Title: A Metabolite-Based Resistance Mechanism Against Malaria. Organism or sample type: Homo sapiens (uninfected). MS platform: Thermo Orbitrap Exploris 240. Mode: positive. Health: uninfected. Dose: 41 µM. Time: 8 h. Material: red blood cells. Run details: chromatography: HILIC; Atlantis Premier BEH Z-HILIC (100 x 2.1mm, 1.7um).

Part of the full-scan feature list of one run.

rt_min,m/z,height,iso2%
15.23,847.1062,9.5e4,-
15.23,793.8938,6.9e4,-
15.25,892.7619,1.2e5,-
15.25,886.5271,1.1e5,-
15.25,858.3931,9.9e4,-
15.26,796.3153,2.9e5,-
15.26,888.9376,1.8e5,-
15.26,688.6380,1.5e5,-
15.26,813.1095,1.4e5,-
15.26,805.3648,1.3e5,-
15.26,805.4753,1.2e5,-
15.26,98.9679,7.0e4,-
15.28,847.0516,1.6e5,-
15.28,798.9991,1.4e5,-
15.28,802.3664,1.0e5,-
15.28,798.8402,8.3e4,-
15.30,802.2599,1.6e5,-
15.30,847.1617,1.2e5,-
15.30,892.2920,1.1e5,-
15.30,885.7412,9.8e4,-
15.30,887.8801,9.5e4,-
15.30,793.8398,8.7e4,-
15.31,798.1582,2.7e5,-
15.31,759.1508,2.1e5,-
15.31,798.4740,1.9e5,-
15.31,798.4204,1.9e5,-
15.31,757.7018,1.8e5,-
15.31,839.6085,1.6e5,-
15.31,799.7349,1.6e5,-
15.31,840.8341,1.4e5,-
15.31,422.0353,1.4e5,-
15.31,886.1721,1.2e5,-
15.31,760.0474,1.1e5,-
15.31,896.9359,1.0e5,-
15.31,804.3110,9.2e4,-
15.33,584.0878,5.0e5,-
15.33,405.0087,3.1e5,-
15.33,185.9830,2.9e5,-
15.33,794.6306,2.0e5,-
15.33,839.3311,2.0e5,-
15.33,885.4656,1.9e5,-
15.33,779.6999,1.5e5,-
15.33,795.3675,1.5e5,-
15.33,589.0432,1.4e5,-
15.33,794.5243,1.2e5,-
15.33,845.5517,9.0e4,-
15.34,723.2397,3.1e5,-
15.34,838.2744,2.4e5,-
15.34,794.0497,2.3e5,-
15.34,891.3524,1.9e5,-
15.34,758.5996,1.8e5,-
15.34,794.1556,1.5e5,-
15.34,847.1075,1.4e5,-
15.34,721.6209,1.3e5,-
15.34,795.2104,1.1e5,-
15.34,813.1623,1.1e5,-
15.36,840.2765,3.8e5,-
15.36,838.1628,3.2e5,-
15.36,892.7607,2.0e5,-
15.36,891.8224,1.8e5,-
15.36,795.1574,1.7e5,-
15.36,723.3349,1.6e5,-
15.36,838.6096,1.6e5,-
15.36,813.0035,1.5e5,-
15.36,838.4429,1.3e5,-
15.36,845.9408,1.2e5,-
15.36,151.0962,9.6e4,-
15.37,756.6002,2.1e5,-
15.37,890.1164,1.8e5,-
15.37,755.0490,1.7e5,-
15.37,887.1723,1.6e5,-
15.37,849.1065,1.5e5,-
15.37,889.1168,1.3e5,-
15.37,837.8300,1.0e5,-
15.37,848.0520,9.3e4,-
15.37,793.4199,8.0e4,-
15.39,798.5263,3.2e5,-
15.39,758.4007,1.8e5,-
15.39,888.3498,1.8e5,-
15.39,800.1541,1.7e5,-
15.39,898.8146,1.5e5,-
15.39,813.0572,1.5e5,-
15.39,837.2743,1.5e5,-
15.39,836.9959,1.3e5,-
15.39,721.5724,1.1e5,-
15.39,793.7346,1.0e5,-
15.39,88.5503,9.5e4,-
15.40,796.2103,4.3e5,-
15.40,794.5781,2.2e5,-
15.40,839.7205,2.0e5,-
15.40,840.1078,1.8e5,-
15.40,848.2729,1.7e5,-
15.40,843.1630,1.6e5,-
15.40,755.1492,1.5e5,-
15.40,848.9410,1.3e5,-
15.40,759.8005,1.2e5,-
15.42,723.2876,1.9e5,-
15.42,805.7935,1.5e5,-
15.42,688.4105,1.4e5,-
15.42,805.8456,1.4e5,-
15.42,889.4092,9.6e4,-
15.43,893.5280,2.0e5,-
15.43,721.5258,1.6e5,-
15.43,896.3489,1.5e5,-
15.43,889.1760,9.3e4,-
15.45,891.7046,3.9e5,-
15.45,798.1050,3.0e5,-
15.45,839.3861,2.0e5,-
15.45,894.3480,2.0e5,-
15.45,890.2934,1.9e5,-
15.45,756.3486,1.8e5,-
15.45,794.2081,1.7e5,-
15.45,888.8805,1.7e5,-
15.45,846.5525,1.5e5,-
15.45,843.0554,1.3e5,-
15.45,798.5791,1.3e5,-
15.45,210.1095,9.6e4,-
15.46,796.2092,4.1e5,-
15.46,802.3649,4.0e5,-
15.46,839.4980,2.9e5,-
15.46,894.4084,2.1e5,-
15.46,893.6430,1.8e5,-
15.46,805.5302,1.8e5,-
15.46,845.1617,1.5e5,-
15.46,858.2256,1.5e5,-
15.48,843.6109,6.8e5,-
15.48,896.8769,2.2e5,-
15.48,840.7770,1.8e5,-
15.48,842.8323,1.7e5,-
15.48,845.0534,1.6e5,-
15.48,857.0653,1.5e5,-
15.48,842.9993,1.5e5,-
15.48,795.4727,1.4e5,-
15.48,756.0007,1.1e5,-
15.48,765.5040,1.0e5,-
15.49,723.3353,1.8e5,-
15.49,837.1090,1.7e5,-
15.49,802.5227,1.6e5,-
15.49,795.3686,1.5e5,-
15.49,796.5796,1.5e5,-
15.51,888.7034,2.3e5,-
15.51,837.8296,2.0e5,-
15.51,813.3201,1.8e5,-
15.51,850.0536,1.7e5,-
15.51,840.0545,1.6e5,-
15.51,886.5863,8.5e4,-
15.52,846.9967,3.0e5,-
15.52,850.6138,2.5e5,-
15.52,757.7512,1.4e5,-
15.52,801.9442,1.3e5,-
15.52,795.7913,1.3e5,-
15.52,849.4417,1.1e5,-
15.54,844.2730,3.0e5,-
15.54,842.1103,2.7e5,-
15.54,840.8886,2.3e5,-
15.54,846.6064,2.0e5,-
15.54,844.7183,1.9e5,-
15.54,896.4071,1.8e5,-
15.54,894.2896,1.7e5,-
15.54,758.2006,1.7e5,-
15.54,837.0530,1.6e5,-
15.54,755.0994,1.5e5,-
15.56,798.3680,3.6e5,-
15.56,844.0535,2.6e5,-
15.56,888.4675,2.2e5,-
15.56,805.6356,2.1e5,-
15.56,813.2146,1.6e5,-
15.56,836.2735,1.1e5,-
15.56,98.9809,9.6e4,-
15.57,838.8311,3.8e5,-
15.57,840.1095,2.5e5,-
15.57,802.3126,2.3e5,-
15.57,893.4703,2.3e5,-
15.57,837.4405,2.3e5,-
15.57,837.2189,1.8e5,-
15.59,896.7005,3.3e5,-
15.59,888.4085,2.1e5,-
15.59,797.6315,1.8e5,-
15.59,857.7691,1.8e5,-
15.59,758.1006,1.6e5,-
15.59,756.6502,1.4e5,-
15.59,887.2908,1.4e5,-
15.59,887.1747,1.2e5,-
15.59,882.4076,1.1e5,-
15.60,798.6314,2.5e5,-
15.60,850.5584,2.1e5,-
15.60,844.1081,1.9e5,-
15.60,799.6831,1.7e5,-
15.60,794.3683,1.5e5,-
15.60,756.9502,1.4e5,-
15.60,755.0488,1.4e5,-
15.60,760.1973,1.1e5,-
15.62,896.8178,2.8e5,-
15.62,838.6645,2.8e5,-
15.62,795.1033,2.7e5,-
15.62,798.9453,2.6e5,-
15.62,802.4710,2.0e5,-
15.62,885.5209,1.7e5,-
15.62,795.6315,1.6e5,-
15.62,760.0479,1.3e5,-
15.63,802.4172,2.3e5,-
15.63,897.9336,1.4e5,-
15.65,802.3641,3.0e5,-
15.65,893.8179,1.8e5,-
15.65,794.5256,1.7e5,-
15.66,721.4301,5.5e5,-
15.66,896.5831,2.9e5,-
15.66,298.1867,2.4e5,-
15.66,858.1136,2.3e5,-
15.66,757.7017,1.9e5,-
15.66,888.8205,1.8e5,-
15.66,839.9435,1.8e5,-
15.66,813.1098,1.8e5,-
15.66,795.2615,1.7e5,-
15.66,840.8322,1.6e5,-
15.66,802.1029,1.4e5,-
15.66,760.4987,9.4e4,-
15.68,845.9954,2.1e5,-
15.68,723.1915,1.9e5,-
15.68,803.5215,1.4e5,-
15.68,886.9968,1.3e5,-
15.69,799.9445,2.5e5,-
15.69,758.1499,2.4e5,-
15.69,799.8913,2.3e5,-
15.69,723.4301,1.5e5,-
15.71,894.4069,2.2e5,-
15.71,891.4695,1.7e5,-
15.71,844.9409,1.6e5,-
15.71,846.1618,1.4e5,-
15.71,850.7775,1.4e5,-
15.72,800.2602,2.9e5,-
15.72,757.8998,1.9e5,-
15.72,793.2595,1.7e5,-
15.72,804.6797,1.6e5,-
15.72,760.3986,1.2e5,-
15.74,894.0530,3.4e5,-
15.74,850.2804,3.1e5,-
15.74,799.7359,1.5e5,-
15.75,842.0552,4.0e5,-
15.77,798.2108,5.2e5,-
15.77,796.0001,4.5e5,-
15.77,758.5999,3.3e5,-
15.77,839.1655,3.3e5,-
15.77,837.9413,3.2e5,-
15.77,843.1654,3.1e5,-
15.77,840.7205,3.0e5,-
15.77,847.0527,2.9e5,-
15.77,756.4500,2.8e5,-
15.77,802.1552,2.5e5,-
15.77,805.4235,2.3e5,-
15.77,887.0549,2.0e5,-
15.77,886.8811,1.5e5,-
15.78,892.0575,6.2e5,-
15.78,798.0531,5.3e5,-
15.78,779.6998,4.2e5,-
15.78,796.0524,4.1e5,-
15.78,796.6846,4.1e5,-
15.78,844.1097,4.0e5,-
15.78,759.1507,3.9e5,-
15.78,888.0560,3.9e5,-
15.78,893.4698,3.6e5,-
15.78,756.5006,3.4e5,-
15.78,893.7613,3.3e5,-
15.78,896.5853,3.2e5,-
15.78,839.6104,3.2e5,-
15.78,893.5875,2.2e5,-
15.78,838.4985,2.0e5,-
15.78,887.7018,1.9e5,-
15.80,891.2358,7.7e5,-
15.80,797.5800,4.9e5,-
15.80,805.6351,4.8e5,-
15.80,723.2873,4.1e5,-
15.80,889.5273,3.6e5,-
15.80,840.8885,3.5e5,-
15.80,794.9987,3.3e5,-
15.80,721.5254,3.3e5,-
15.80,887.5271,2.7e5,-
15.80,503.3180,2.7e5,-
15.80,837.3302,2.3e5,-
15.80,795.4199,2.2e5,-
15.80,93.5006,2.1e5,-
15.80,813.0049,1.9e5,-
15.80,885.6340,1.9e5,-
15.82,841.8333,6.7e5,-
15.82,892.9975,5.7e5,-
15.82,843.3873,5.5e5,-
15.82,888.1734,5.2e5,-
15.82,839.0531,5.0e5,-
15.82,892.9372,4.6e5,-
15.82,891.7639,4.2e5,-
15.82,794.6825,4.0e5,-
15.82,896.7022,4.0e5,-
15.82,798.1035,4.0e5,-
15.82,887.2906,3.9e5,-
15.82,887.9382,3.7e5,-
15.82,805.7925,3.7e5,-
15.82,893.8776,3.4e5,-
15.82,756.6502,3.3e5,-
15.82,795.3664,2.7e5,-
15.82,805.4758,2.7e5,-
15.82,843.2195,2.7e5,-
15.82,796.5788,2.7e5,-
15.82,837.2744,2.6e5,-
15.82,170.1172,2.5e5,-
15.82,836.3851,2.4e5,-
15.82,894.5251,2.4e5,-
15.82,896.7600,2.2e5,-
15.82,307.0827,2.1e5,-
15.82,798.7893,2.0e5,-
15.83,857.2676,5.7e5,-
15.83,893.2343,5.2e5,-
15.83,759.5514,4.7e5,-
15.83,793.9982,3.8e5,-
15.83,798.5260,3.8e5,-
15.83,795.4733,3.7e5,-
15.83,813.1092,3.5e5,-
15.83,843.1088,3.5e5,-
15.83,890.1175,3.2e5,-
15.83,794.9472,3.1e5,-
15.83,688.5013,3.1e5,-
15.83,844.7755,3.0e5,-
15.83,857.1676,2.8e5,-
15.83,723.3358,2.8e5,-
15.83,858.1160,2.6e5,-
15.83,893.7038,2.1e5,-
15.83,93.4574,2.0e5,-
15.83,886.5872,1.9e5,-
15.83,93.5068,1.9e5,-
15.83,68.2406,1.5e5,-
15.83,759.0970,1.5e5,-
15.83,836.2227,1.4e5,-
15.85,889.6445,5.7e5,-
15.85,893.3521,5.3e5,-
15.85,844.6617,5.1e5,-
15.85,857.4686,4.7e5,-
15.85,889.5868,4.6e5,-
15.85,798.2627,4.3e5,-
15.85,838.2192,4.3e5,-
15.85,858.2817,3.9e5,-
15.85,846.7184,3.9e5,-
15.85,839.6649,3.8e5,-
15.85,844.8306,3.1e5,-
15.85,794.0501,3.0e5,-
15.85,837.4402,2.7e5,-
15.85,98.9875,2.1e5,-
15.85,794.2636,2.0e5,-
15.85,98.9548,1.7e5,-
15.86,759.3511,7.7e5,-
15.86,843.9446,5.8e5,-
15.86,850.3362,5.6e5,-
15.86,858.3375,5.4e5,-
15.86,889.8809,5.3e5,-
15.86,796.7370,5.3e5,-
15.86,846.9424,5.2e5,-
15.86,857.5686,5.1e5,-
15.86,850.1677,5.1e5,-
15.86,800.1019,5.0e5,-
15.86,893.4108,4.7e5,-
15.86,794.8396,4.7e5,-
15.86,340.0803,4.5e5,-
15.86,794.5255,4.2e5,-
15.86,893.9946,4.2e5,-
15.86,840.7770,4.0e5,-
15.86,756.3490,3.9e5,-
15.86,805.5819,3.5e5,-
15.86,888.4686,3.3e5,-
15.86,889.0574,3.2e5,-
15.86,894.4656,3.1e5,-
15.86,888.8218,3.1e5,-
15.86,839.3854,3.1e5,-
15.86,886.2309,3.0e5,-
15.86,813.2672,2.7e5,-
15.86,760.2467,2.7e5,-
15.86,850.1120,2.7e5,-
15.86,758.1513,2.7e5,-
15.86,98.9810,2.3e5,-
15.86,98.9614,2.3e5,-
15.86,836.8842,2.1e5,-
15.86,888.7616,1.9e5,-
15.86,792.7864,1.7e5,-
15.86,844.9983,1.7e5,-
15.86,88.5855,1.7e5,-
15.88,889.7632,7.6e5,-
15.88,889.9988,6.4e5,-
15.88,889.8220,6.1e5,-
15.88,887.4100,4.8e5,76
15.88,894.1132,4.8e5,-
15.88,893.8194,4.5e5,-
15.88,839.4424,4.4e5,-
15.88,888.2323,4.4e5,-
15.88,858.3934,4.1e5,-
15.88,799.7878,4.0e5,-
15.88,800.4725,3.6e5,-
15.88,896.6441,3.4e5,-
15.88,893.5285,3.3e5,-
15.88,838.6089,3.2e5,-
15.88,888.8804,3.1e5,-
15.88,885.4648,3.1e5,-
15.88,758.4991,3.0e5,-
15.88,759.7017,2.7e5,-
